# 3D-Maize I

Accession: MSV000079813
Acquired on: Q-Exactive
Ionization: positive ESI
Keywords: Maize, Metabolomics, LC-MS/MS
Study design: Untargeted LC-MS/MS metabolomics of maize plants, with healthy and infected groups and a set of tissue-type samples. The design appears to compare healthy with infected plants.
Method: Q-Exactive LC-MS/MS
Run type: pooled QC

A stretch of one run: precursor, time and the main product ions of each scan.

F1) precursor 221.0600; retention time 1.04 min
75.9428: 1 / 78.9077: 2 / 86.9496: 1 / 90.9772: 19 / 91.0554: 3 / 108.0693: 2
119.0495: 11 / 135.0358: 2 / 135.0451: 3 / 163.0412: 8 / 163.0763: 2 / 164.0263: 1
175.9644: 2 / 178.1255: 16 / 185.0825: 16 / 186.0928: 43 / 187.0957: 6 / 200.0176: 1
221.0588: 100

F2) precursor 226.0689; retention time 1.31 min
86.0615: 10 / 90.9772: 30 / 105.9362: 3 / 128.9520: 5 / 130.0876: 2 / 131.9754: 4
146.9629: 3 / 158.0812: 100 / 159.0866: 11 / 163.9423: 12 / 181.9537: 10 / 184.9717: 3
186.9577: 2 / 203.9407: 5 / 208.0635: 3 / 208.9463: 3

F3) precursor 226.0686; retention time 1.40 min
86.0616: 7 / 90.9771: 21 / 130.0877: 3 / 146.9628: 3 / 158.0812: 100 / 159.0865: 8
163.9424: 9 / 181.9538: 7 / 184.9717: 3 / 203.9402: 3 / 226.0709: 2

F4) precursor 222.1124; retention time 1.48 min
93.0713: 3 / 113.9651: 17 / 119.0507: 20 / 132.9604: 12 / 135.0453: 5 / 137.9660: 14
141.9599: 5 / 153.9596: 4 / 155.9747: 93 / 156.9827: 35 / 159.9483: 5 / 159.9712: 17
163.0403: 11 / 163.0776: 13 / 165.0568: 4 / 174.9949: 11 / 177.9565: 56 / 178.1253: 20
182.9640: 5 / 193.0063: 6 / 200.9722: 100 / 222.1160: 58

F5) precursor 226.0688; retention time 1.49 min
86.0615: 8 / 90.9772: 23 / 123.9465: 2 / 128.9524: 5 / 146.9636: 3 / 158.0812: 100
159.0848: 10 / 163.9403: 10 / 181.9508: 9 / 184.9716: 3 / 186.9584: 2 / 203.9402: 3
208.9461: 3 / 226.0712: 2

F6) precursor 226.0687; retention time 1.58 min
86.0615: 7 / 90.9772: 27 / 146.9624: 2 / 155.9768: 2 / 158.0812: 100 / 159.0868: 8
163.9427: 7 / 181.9534: 6 / 184.9714: 2 / 186.9573: 3 / 203.9412: 2 / 226.0701: 3

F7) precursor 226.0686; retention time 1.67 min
86.0615: 6 / 87.0450: 3 / 90.9772: 19 / 130.0876: 2 / 158.0812: 100 / 159.0849: 10
163.9427: 7 / 181.9530: 5 / 226.0700: 3

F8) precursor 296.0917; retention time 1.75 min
86.8937: 2 / 89.0610: 3 / 103.0765: 5 / 103.1149: 2 / 133.0876: 2 / 187.0580: 3
191.8834: 3 / 196.8620: 3 / 216.8933: 3 / 232.9286: 4 / 236.0735: 3 / 244.8893: 11
272.8841: 3 / 296.0916: 100

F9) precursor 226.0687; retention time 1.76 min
86.0614: 6 / 90.9772: 17 / 130.0882: 5 / 146.9631: 3 / 158.0812: 100 / 159.0848: 10
163.9425: 8 / 181.9532: 6 / 186.9585: 2 / 226.0722: 4

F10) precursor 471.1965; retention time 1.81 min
87.0455: 28 / 172.0968: 100 / 173.1021: 6 / 186.1142: 5 / 194.0803: 6 / 197.0342: 3
240.0881: 14 / 254.0998: 48 / 255.1056: 10 / 301.1913: 3

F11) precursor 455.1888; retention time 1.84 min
87.0409: 1 / 87.0456: 3 / 158.0833: 3 / 172.0967: 18 / 240.0842: 6 / 254.1038: 2
455.1885: 100

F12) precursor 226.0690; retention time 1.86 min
86.0614: 5 / 90.9771: 19 / 130.0879: 6 / 144.1031: 2 / 158.0812: 100 / 159.0845: 9
163.9400: 10 / 181.9537: 8 / 186.9583: 4 / 226.0710: 3
